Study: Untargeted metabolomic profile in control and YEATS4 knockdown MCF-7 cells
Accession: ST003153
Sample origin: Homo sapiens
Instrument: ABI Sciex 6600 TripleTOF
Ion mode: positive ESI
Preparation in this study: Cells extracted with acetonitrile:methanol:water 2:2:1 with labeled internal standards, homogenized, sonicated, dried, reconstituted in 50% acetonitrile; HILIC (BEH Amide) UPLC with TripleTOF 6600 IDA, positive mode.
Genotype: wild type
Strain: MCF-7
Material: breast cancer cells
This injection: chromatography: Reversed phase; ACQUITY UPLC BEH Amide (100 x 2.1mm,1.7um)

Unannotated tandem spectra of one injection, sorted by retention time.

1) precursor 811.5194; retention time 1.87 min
mzs: [151.8887,171.1044,173.0622,174.1121,184.0811,185.0873,186.0426,187.0946,198.8597,205.8505,215.1313,217.0919,222.8886,250.0203,252.2005,262.0594,263.0614,265.8656,269.1849,277.3226,292.2869,293.3378,301.7227,670.5849,726.5317,782.6031,793.5472,800.6416]
intensities: [6.92,6.92,6.92,6.92,100.00,27.68,6.92,13.84,6.92,6.92,13.84,6.92,6.92,6.92,6.92,27.68,6.92,6.92,6.92,6.92,6.92,6.92,6.92,27.68,59.64,20.75,13.84,27.68]

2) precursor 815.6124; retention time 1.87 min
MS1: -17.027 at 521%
mzs: [183.1270,184.0792,196.9814,229.7619,249.9936,255.1260,271.7898,283.9925,334.9169,338.1473,339.8577,356.3070,381.2651,398.9091,401.4111,410.9248,414.1189,429.2521,429.8871,431.0242,448.7499,448.8810,620.3924,636.0849,712.0808,726.5317,767.0455,811.6266]
intensities: [17.72,88.62,17.72,17.72,17.72,17.72,17.72,17.72,17.72,17.72,17.72,17.72,17.72,17.72,17.72,17.72,17.72,17.72,17.72,17.72,17.72,17.72,35.45,35.45,35.45,88.62,35.45,100.00]

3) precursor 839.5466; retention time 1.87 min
mzs: [161.0787,169.8786,176.9684,184.0868,187.0580,364.1435,370.1647,375.9764,388.2698,399.6673,402.0111,408.3904,444.1325,449.4826,452.0905,459.7816,535.2807,536.7416,544.4597,563.8089,565.3015,580.8240,585.3680,586.6710,642.5807,754.5752,815.6232,821.6185]
intensities: [20.00,20.00,20.00,60.02,20.00,40.00,20.00,20.00,20.00,20.00,20.00,20.00,20.00,20.00,20.00,20.00,20.00,20.00,20.00,20.00,20.00,20.00,20.00,20.00,40.00,100.00,40.00,40.00]

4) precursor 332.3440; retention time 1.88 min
mzs: [44.0448,57.0256,58.0650,65.0246,69.0714,69.8961,77.0236,88.0791,91.0570,95.0479,98.1111,122.0837,130.8588,142.0593,148.9157,167.0967,171.9345,176.0815,176.2120,180.8784,185.8701,192.0091,193.2008,198.0638,238.8699,240.2773,246.7555,332.3448]
intensities: [12.28,12.28,12.28,12.28,24.56,12.28,12.28,12.28,75.44,12.28,12.28,24.56,12.28,12.28,12.28,12.28,12.28,12.28,12.28,12.28,12.28,12.28,12.28,12.28,12.28,76.90,12.28,100.00]

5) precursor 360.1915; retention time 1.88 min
mzs: [63.9233,69.9925,82.9681,84.0378,99.0446,118.1378,125.1415,126.0676,127.0447,133.0251,139.0354,146.9415,148.0098,155.1011,162.9355,166.1986,167.8824,171.1007,174.0194,180.8028,188.0184,190.1093,191.1182,197.1037,199.1114,204.1341,332.3371,342.1805]
intensities: [50.00,50.00,50.00,50.00,50.00,50.00,50.00,50.00,50.00,50.00,50.00,50.00,50.00,50.00,50.00,50.00,50.00,50.00,50.00,50.00,50.00,50.00,50.00,50.00,50.00,50.00,100.00,100.00]

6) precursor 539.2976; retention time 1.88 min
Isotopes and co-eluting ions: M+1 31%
mzs: [95.0903,131.9220,133.1078,147.0693,148.0697,155.0171,159.1227,161.1412,173.0290,173.1473,204.0900,213.1652,215.1890,218.8036,223.0733,225.0803,281.0586,282.0514,283.0554,284.0588,293.2392,311.2390,328.9715,367.3284,385.2903,418.0606,506.1326,539.3038]
intensities: [50.00,25.00,25.00,50.00,50.00,100.00,50.00,25.00,25.00,50.00,25.00,25.00,25.00,25.00,25.00,25.00,50.00,50.00,50.00,75.00,75.00,50.00,50.00,100.00,100.00,50.00,50.00,75.00]

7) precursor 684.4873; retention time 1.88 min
mzs: [147.1187,164.0100,184.0830,186.0695,207.0196,215.1642,216.1673,221.0942,221.8617,240.0987,267.0103,267.8032,281.0751,284.0825,285.2325,285.8618,287.8493,295.1241,341.0376,355.0851,365.3191,388.1757,393.1673,399.4426,417.0813,429.1123,543.4304,641.4163]
intensities: [10.63,10.63,10.63,10.63,10.63,10.63,10.63,53.17,10.63,10.63,21.26,10.63,10.63,10.63,10.63,10.63,10.63,10.63,21.26,42.53,10.63,10.63,10.63,10.63,10.63,100.00,21.26,21.26]

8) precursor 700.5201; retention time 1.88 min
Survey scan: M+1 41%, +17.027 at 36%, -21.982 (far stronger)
mzs: [86.0974,146.9857,184.0792,450.3173,495.4555,517.4349,641.4376,700.5212]
intensities: [4.64,5.82,15.45,1.41,3.91,8.16,28.27,100.00]

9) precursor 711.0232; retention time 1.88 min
mzs: [184.0849,243.2316,338.0103,450.3232,495.4586,517.4542,547.1749,641.4448,657.4249,700.5063]
intensities: [8.26,5.51,5.51,8.26,8.26,11.01,5.51,37.48,5.51,100.00]

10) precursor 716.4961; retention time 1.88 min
mzs: [184.0811,575.5320,657.4357]
intensities: [45.17,100.00,9.81]

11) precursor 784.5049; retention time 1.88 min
mzs: [184.0792,575.5253,643.5572,716.5468]
intensities: [100.00,23.29,5.18,7.24]

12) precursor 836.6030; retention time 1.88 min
mzs: [115.0799,117.0922,125.0016,168.0336,184.0773,185.0854,186.0848,190.8560,262.0662,308.1796,339.0835,378.0038,385.2820,423.0523,452.3355,526.3345,528.3225,556.4482,576.9051,613.2824,625.5382,643.5500,673.4084,695.5234,784.6095,792.6053,818.6241,820.2374]
intensities: [4.37,4.37,4.37,4.37,100.00,8.74,4.37,4.37,6.56,4.37,4.37,4.37,10.93,4.37,4.37,4.37,4.37,4.37,4.37,4.37,4.37,4.37,4.37,8.74,92.44,4.37,4.37,4.37]

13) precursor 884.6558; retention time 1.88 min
mzs: [125.0032,127.8633,150.8323,163.0665,184.0811,199.9074,202.7850,282.3536,296.9401,309.1104,315.2211,322.0268,322.9859,327.1413,344.3442,385.2848,494.4956,526.3022,533.1174,786.6263,792.6370,799.5802,801.2819,824.5497,825.5872,836.6520,881.8605,884.6547]
intensities: [5.31,5.31,5.31,5.31,39.58,2.66,2.66,2.66,2.66,2.66,2.66,2.66,2.66,2.66,5.31,5.31,5.31,5.31,5.31,5.31,5.31,5.31,5.31,5.31,5.31,41.46,5.31,100.00]

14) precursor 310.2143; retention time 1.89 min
mzs: [45.9719,47.0077,57.0712,59.0533,70.9327,71.0452,83.0321,101.0647,109.0624,114.0570,120.0549,123.0811,127.0811,130.0642,136.0866,147.9022,149.0341,152.0794,162.0595,166.1280,168.0773,176.9740,178.1201,179.0817,180.0836,182.1281,194.0926,310.2184]
intensities: [20.00,20.00,39.99,20.00,20.00,20.00,20.00,39.99,20.00,20.00,20.00,20.00,20.00,20.00,20.00,39.99,20.00,60.01,20.00,20.00,20.00,20.00,20.00,20.00,20.00,20.00,20.00,100.00]

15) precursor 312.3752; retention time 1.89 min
mzs: [41.0027,54.9884,57.0712,60.0827,67.0540,74.0496,75.9788,93.0716,95.0904,107.0769,122.9923,131.0888,136.0637,137.9554,138.0991,145.0583,150.0618,152.0655,155.0714,166.0338,168.7905,172.7888,178.1051,185.0683,209.1280,232.1112,247.7655,312.3756]
intensities: [2.83,2.83,5.65,5.65,2.83,2.83,2.83,2.83,2.83,5.65,2.83,2.83,5.65,2.83,2.83,2.83,5.65,2.83,2.83,2.83,2.83,2.83,2.83,2.83,2.83,2.83,2.83,100.00]

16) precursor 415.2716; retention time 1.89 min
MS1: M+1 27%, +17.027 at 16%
mzs: [70.0689,82.0528,86.0975,95.0876,124.0841,133.8287,134.0857,141.1062,141.9940,144.0698,149.8501,159.9961,165.1025,169.0992,185.1371,191.1902,201.9834,212.0832,215.1292,229.1744,241.7850,247.1752,252.0957,254.1909,282.1884,300.2087,312.3806,397.2408]
intensities: [26.37,8.79,26.37,8.79,8.79,8.79,35.16,55.03,17.58,8.79,8.79,8.79,8.79,100.00,17.58,8.79,8.79,8.79,8.79,8.79,8.79,26.37,8.79,8.79,26.37,8.79,35.16,17.58]

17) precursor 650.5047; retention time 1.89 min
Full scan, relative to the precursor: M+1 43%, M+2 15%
mzs: [184.0811,650.5032]
intensities: [100.00,29.32]

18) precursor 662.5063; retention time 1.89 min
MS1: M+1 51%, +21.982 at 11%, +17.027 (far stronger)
mzs: [184.0792,521.4741,650.5068]
intensities: [60.60,100.00,16.64]

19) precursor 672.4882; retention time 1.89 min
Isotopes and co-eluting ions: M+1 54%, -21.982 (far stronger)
mzs: [83.0705,116.0892,116.9099,127.9270,128.9000,130.0706,144.1778,175.1261,184.0754,192.0617,219.1156,219.9235,256.2452,267.1023,297.1606,299.8436,309.1994,311.2564,313.2481,328.3856,347.7481,369.9485,421.3544,426.2671,521.4869,613.4183,662.5048,672.4934]
intensities: [10.07,10.07,10.07,10.07,10.07,10.07,10.07,10.07,94.97,20.14,10.07,10.07,10.07,20.14,10.07,10.07,10.07,10.07,10.07,10.07,10.07,20.14,10.07,10.07,100.00,30.22,20.14,50.10]

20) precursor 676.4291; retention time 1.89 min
mzs: [184.0811]
intensities: [100.00]

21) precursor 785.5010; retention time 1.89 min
mzs: [184.0792,185.0835,644.5631,700.5065]
intensities: [100.00,14.04,8.79,8.79]

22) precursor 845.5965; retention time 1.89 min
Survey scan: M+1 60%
mzs: [165.8926,179.7914,182.8666,184.0811,185.0912,197.0919,201.2550,204.8396,204.9603,209.8725,213.9374,216.8559,217.8546,232.9427,253.0740,260.0046,277.0559,293.7424,300.9055,310.8747,420.7402,441.1227,468.7327,476.5481,482.9940,509.8578,727.5588,804.5914]
intensities: [9.09,9.09,9.09,18.18,9.09,9.09,9.09,9.09,9.09,18.18,9.09,9.09,9.09,9.09,9.09,9.09,9.09,9.09,9.09,9.09,9.09,9.09,9.09,9.09,9.09,18.18,18.18,100.00]

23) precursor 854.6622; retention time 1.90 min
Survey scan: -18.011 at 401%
mzs: [136.0227,142.9065,162.9678,184.0811,185.0835,193.7971,193.9693,197.2360,200.2057,208.1617,210.1861,224.9623,234.0100,298.1013,300.3402,307.9601,308.6708,367.9941,371.0197,375.2275,376.8790,439.0883,451.0244,454.5052,570.8284,671.4224,754.5483,766.4814]
intensities: [9.07,9.07,9.07,100.00,9.07,9.07,9.07,9.07,9.07,9.07,9.07,9.07,18.14,9.07,9.07,18.14,9.07,9.07,9.07,9.07,9.07,9.07,9.07,9.07,18.14,18.14,18.14,18.14]

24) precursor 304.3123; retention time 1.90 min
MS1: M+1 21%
mzs: [58.0671,65.0416,91.0557,212.2470,256.2722]
intensities: [20.68,5.59,100.00,68.70,5.59]

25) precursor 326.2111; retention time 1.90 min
mzs: [41.0333,46.9365,57.0776,58.0661,59.0512,59.9781,70.8818,71.0890,73.0816,88.0409,91.0557,98.9985,101.8886,121.1384,127.0368,139.9101,146.8308,150.0601,170.8526,183.1138,196.1342,209.2316,210.9611,212.2470,250.7698,251.8169,253.2261,304.3135]
intensities: [20.00,20.00,20.00,100.00,20.00,20.00,20.00,20.00,20.00,39.99,100.00,20.00,20.00,20.00,20.00,20.00,20.00,39.99,20.00,20.00,20.00,20.00,20.00,79.98,20.00,20.00,20.00,60.01]

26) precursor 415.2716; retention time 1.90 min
mzs: [65.9892,66.9183,70.0666,86.1027,105.0003,112.0160,112.8789,134.0890,141.1062,144.0630,157.1399,164.2045,167.1803,169.0992,184.1803,185.1486,191.1513,195.0905,218.8473,221.0984,223.0923,223.8002,229.1595,247.1752,282.2002,300.2039,392.9612,397.2520]
intensities: [6.07,6.07,34.81,12.14,6.07,6.07,12.14,24.28,35.40,6.07,12.14,6.07,6.07,100.00,6.07,6.07,6.07,6.07,6.07,6.07,6.07,6.07,12.14,12.14,12.14,12.14,12.14,12.14]

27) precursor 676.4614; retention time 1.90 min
mzs: [184.0792]
intensities: [100.00]

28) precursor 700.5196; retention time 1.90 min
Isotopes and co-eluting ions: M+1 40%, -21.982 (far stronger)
mzs: [86.1014,146.9858,184.0811,495.4681,517.4415,641.4378,676.5266,700.5251]
intensities: [4.31,6.82,48.71,3.04,9.23,25.46,40.84,100.00]

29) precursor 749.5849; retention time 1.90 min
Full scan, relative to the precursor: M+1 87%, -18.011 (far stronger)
mzs: [71.0736,125.0063,146.9875,184.0792,185.0855,495.4713,517.4446,559.5158,641.4449,700.5287,702.1664,731.5712,732.5598,749.5959]
intensities: [6.81,4.54,6.81,84.62,11.36,6.81,12.17,4.54,13.84,100.00,4.54,11.36,4.54,93.65]

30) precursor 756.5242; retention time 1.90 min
mzs: [184.0792,749.5920]
intensities: [100.00,4.46]

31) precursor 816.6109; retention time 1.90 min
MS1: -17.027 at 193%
mzs: [184.0773,324.0856,337.2822,697.4708,756.5919,757.5084,798.6349,816.6030]
intensities: [67.87,5.00,5.00,5.00,100.00,5.00,7.50,24.88]

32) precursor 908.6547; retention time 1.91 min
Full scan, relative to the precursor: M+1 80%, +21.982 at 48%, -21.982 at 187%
mzs: [184.0830,214.8778,224.0484,251.9596,252.7455,287.0631,296.2576,309.2686,318.0144,347.3315,435.7787,441.3647,464.3705,467.1093,471.7437,489.1848,491.4845,495.3148,502.2891,506.8507,536.3836,547.3395,549.1361,572.1689,577.4893,613.6794,841.6066,908.6542]
intensities: [51.22,12.81,12.81,12.81,12.81,12.81,12.81,12.81,12.81,12.81,12.81,12.81,12.81,12.81,12.81,12.81,12.81,12.81,12.81,12.81,12.81,12.81,12.81,12.81,12.81,12.81,25.61,100.00]

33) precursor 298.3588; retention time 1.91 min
mzs: [61.0111,74.0992,136.0654]
intensities: [4.93,7.28,100.00]

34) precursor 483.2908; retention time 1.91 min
mzs: [57.0702,80.9503,83.0911,95.0877,119.0117,131.8801,132.8924,136.0671,142.9856,155.0068,169.2035,195.9435,198.8262,266.1089,281.7756,282.9020,289.1123,298.3636,311.2691,348.3750,351.8303,354.4343,360.6632,368.1508,384.2184,389.2816,393.6946,405.2274]
intensities: [8.70,8.70,8.70,17.40,8.70,8.70,8.70,77.44,8.70,8.70,8.70,8.70,8.70,8.70,8.70,8.70,8.70,100.00,70.61,8.70,8.70,8.70,8.70,8.70,8.70,8.70,8.70,8.70]

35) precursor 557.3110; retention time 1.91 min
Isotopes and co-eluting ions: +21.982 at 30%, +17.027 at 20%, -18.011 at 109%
mzs: [56.9026,71.0559,91.0517,98.9902,119.0746,123.0781,133.1015,143.0831,155.0138,169.0920,173.0273,181.1093,185.1315,213.1736,223.1554,229.0555,247.0583,259.7737,293.2395,311.2517,324.7035,339.0864,349.2307,354.4158,367.2534,368.3045,385.2880,396.4628]
intensities: [20.00,20.00,20.00,39.99,20.00,20.00,39.99,20.00,39.99,20.00,39.99,20.00,20.00,20.00,20.00,39.99,20.00,20.00,39.99,39.99,20.00,20.00,20.00,20.00,20.00,20.00,100.00,39.99]

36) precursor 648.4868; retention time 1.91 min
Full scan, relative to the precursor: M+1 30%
mzs: [184.0756,385.2880,507.4715,631.3802,648.4801]
intensities: [100.00,6.62,6.62,6.62,31.35]

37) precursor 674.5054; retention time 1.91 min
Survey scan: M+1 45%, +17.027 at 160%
mzs: [184.0794,507.4525,533.4782,648.4980,674.4999]
intensities: [100.00,4.32,10.80,8.64,35.89]

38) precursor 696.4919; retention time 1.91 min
mzs: [58.8947,86.9066,97.1129,148.0014,184.0775,185.0818,195.8648,219.0513,223.1995,233.8876,240.7549,242.8463,264.8037,298.1816,306.8048,311.1898,443.9582,464.4557,477.7181,496.1288,524.8658,533.4879,555.4647,583.7988,584.8010,592.7191,637.3835,674.5109]
intensities: [15.97,15.97,15.97,15.97,100.00,15.97,15.97,15.97,15.97,15.97,15.97,15.97,15.97,15.97,15.97,15.97,15.97,15.97,15.97,31.93,15.97,15.97,15.97,15.97,15.97,15.97,31.93,63.87]

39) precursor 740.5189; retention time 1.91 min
mzs: [41.9294,86.0988,114.9052,177.1182,184.0794,313.2881,557.4870,597.4982,599.5302,681.4966,696.5031,726.5477]
intensities: [7.44,7.44,7.44,7.44,11.15,7.44,11.15,7.44,100.00,28.32,7.44,14.87]

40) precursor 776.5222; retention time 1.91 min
mzs: [184.0794,599.5405,635.5399,740.5395,758.5963]
intensities: [100.00,7.38,5.54,9.18,20.12]

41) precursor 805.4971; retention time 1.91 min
mzs: [137.1709,165.9290,179.9989,181.9121,184.0756,185.0856,220.0779,228.2691,260.3244,292.1671,296.7515,299.1531,310.9592,324.2782,337.6930,368.7496,385.9365,400.7839,420.3255,431.4420,450.3058,458.6588,522.3832,621.4997,746.5253,758.6079,771.6461,776.6003]
intensities: [4.48,4.48,4.48,4.48,93.79,4.48,4.48,4.48,4.48,4.48,4.48,4.48,4.48,4.48,4.48,4.48,4.48,4.48,4.48,4.48,4.48,4.48,4.48,8.96,8.96,8.96,8.96,100.00]

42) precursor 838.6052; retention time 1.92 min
mzs: [184.0775,185.0741,186.0793,220.7435,224.1916,236.1995,248.8597,262.0642,263.0594,291.8261,310.3424,357.1515,385.3156,387.3044,393.2541,399.8616,417.3056,427.0483,432.2422,447.0729,479.6891,480.3419,493.2593,502.2958,572.3577,753.5572,805.5850,820.6247]
intensities: [100.00,9.31,18.63,9.31,9.31,9.31,9.31,9.31,9.31,9.31,9.31,9.31,9.31,9.31,9.31,9.31,9.31,9.31,9.31,9.31,9.31,9.31,9.31,9.31,18.63,18.63,57.66,18.63]

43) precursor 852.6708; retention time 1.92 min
mzs: [140.9044,144.1745,150.0120,184.0794,185.0837,197.0921,222.1782,236.2643,260.8122,350.7477,364.1654,380.2262,401.7918,403.6729,418.4605,434.0117,437.4764,445.4786,449.8258,450.2641,458.1803,479.5352,728.5757,754.5914,834.6135,835.5882,838.5442,838.6703]
intensities: [14.89,14.89,14.89,89.72,14.89,14.89,14.89,14.89,14.89,14.89,14.89,14.89,14.89,14.89,14.89,14.89,14.89,14.89,14.89,14.89,14.89,29.78,29.78,44.68,29.78,29.78,44.68,100.00]

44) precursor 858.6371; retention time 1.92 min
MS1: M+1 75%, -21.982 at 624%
mzs: [86.0649,142.0712,184.0756,190.2219,262.0597,280.9482,356.3657,380.6867,386.4254,402.0876,411.9714,417.2454,431.0509,442.8633,447.7804,461.7097,467.4408,514.7217,534.6702,551.6589,556.1804,566.8201,578.6420,590.5074,626.3018,648.4479,822.5139,852.6514]
intensities: [25.00,25.00,75.02,25.00,25.00,25.00,25.00,25.00,25.00,25.00,25.00,25.00,25.00,25.00,25.00,25.00,25.00,25.00,25.00,25.00,25.00,25.00,25.00,25.00,25.00,25.00,50.00,100.00]

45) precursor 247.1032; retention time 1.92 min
mzs: [79.0547,81.0717,112.9058,115.1509,116.1135,119.0409,130.0691,136.0654,138.9974,143.1672,146.0588,151.0621,155.0331,155.1538,156.9463,159.0732,160.9095,161.8253,163.1223,163.8770,165.0449,165.9471,166.1698,166.8862,167.1168,170.8877,172.0323,189.0916]
intensities: [10.19,10.19,10.19,10.19,20.39,10.19,10.19,100.00,10.19,10.19,10.19,8.74,8.74,8.74,8.74,8.74,10.19,8.74,8.74,8.74,8.74,8.74,8.74,8.74,8.74,8.74,8.74,10.19]

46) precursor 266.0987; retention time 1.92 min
mzs: [59.0523,73.0325,136.0654,266.0951]
intensities: [6.09,4.06,100.00,8.13]

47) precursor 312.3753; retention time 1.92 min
mzs: [43.0572,57.0352,58.0361,60.0827,83.0885,84.0946,97.1018,126.0961,136.0720,149.0325,155.0576,157.0783,159.1299,177.1144,199.9176,200.8188,202.2533,203.0094,204.0179,208.9107,232.1114,235.0325,250.1183,260.0932,266.1295,278.1075,291.9462,312.3759]
intensities: [3.43,2.94,2.94,3.43,3.43,3.43,3.43,3.43,3.43,3.43,3.43,3.43,3.43,3.43,2.94,2.94,2.94,2.94,3.43,3.43,6.85,3.43,3.43,3.43,3.43,3.43,3.43,100.00]

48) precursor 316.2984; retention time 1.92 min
mzs: [43.0535,60.0468,62.0706,70.0667,71.0867,81.0717,82.0694,83.0834,91.0624,113.0612,129.0629,130.0723,136.0736,148.0681,157.0801,159.0963,191.0349,250.2540,253.1748,256.1037,260.2519,262.2576,269.8058,270.1267,271.0931,280.2796,281.1178,312.3809]
intensities: [28.20,100.00,28.20,56.40,28.20,28.20,14.10,14.10,14.10,14.10,14.10,14.10,14.10,14.10,14.10,28.20,14.10,28.20,14.10,56.40,42.29,14.10,14.10,14.10,14.10,42.29,28.20,56.40]

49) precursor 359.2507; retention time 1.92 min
mzs: [66.9782,81.0603,95.0932,117.0300,132.0157,133.0755,138.0678,145.0110,147.0882,153.0516,159.1158,179.0950,181.1017,191.1981,209.0895,220.7915,225.1375,227.1515,232.0986,238.2233,243.1026,251.1618,268.2176,271.0977,279.1913,296.2167,314.2292,342.2328]
intensities: [8.22,8.22,16.44,8.22,8.22,8.22,8.22,8.22,8.22,8.22,8.22,8.22,16.44,8.22,8.22,8.22,8.22,8.22,8.22,100.00,16.44,8.22,16.44,16.44,24.66,41.09,24.66,24.66]

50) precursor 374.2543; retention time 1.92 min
mzs: [41.9549,50.0194,65.0394,73.0529,75.1055,81.0705,89.0646,101.0633,133.0934,145.0923,150.0378,151.0932,161.1628,189.0355,194.0125,204.1705,207.1007,238.2320,250.1139,268.3005,268.9823,279.1631,296.1901,301.1521,314.1195,340.0991,356.2304,357.2258]
intensities: [33.33,33.33,33.33,33.33,33.33,33.33,100.00,100.00,100.00,66.65,33.33,33.33,33.33,33.33,33.33,33.33,33.33,33.33,33.33,33.33,33.33,33.33,33.33,33.33,33.33,33.33,33.33,33.33]

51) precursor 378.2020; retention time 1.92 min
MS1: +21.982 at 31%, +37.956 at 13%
mzs: [56.0503,70.9411,74.0605,84.0482,89.0659,104.1352,114.1006,116.0742,126.0599,127.0717,130.0852,133.0820,134.0842,135.0885,136.0638,139.0952,142.9604,144.0682,157.1100,179.1138,199.1136,217.1356,227.1113,280.1385,282.1556,300.1603,324.1643,342.1886]
intensities: [22.46,11.23,100.00,11.23,11.23,11.23,11.23,11.23,22.46,11.23,11.23,11.23,44.92,22.46,11.23,11.23,11.23,11.23,11.23,22.46,84.47,22.46,33.69,44.92,33.69,56.15,33.69,22.46]
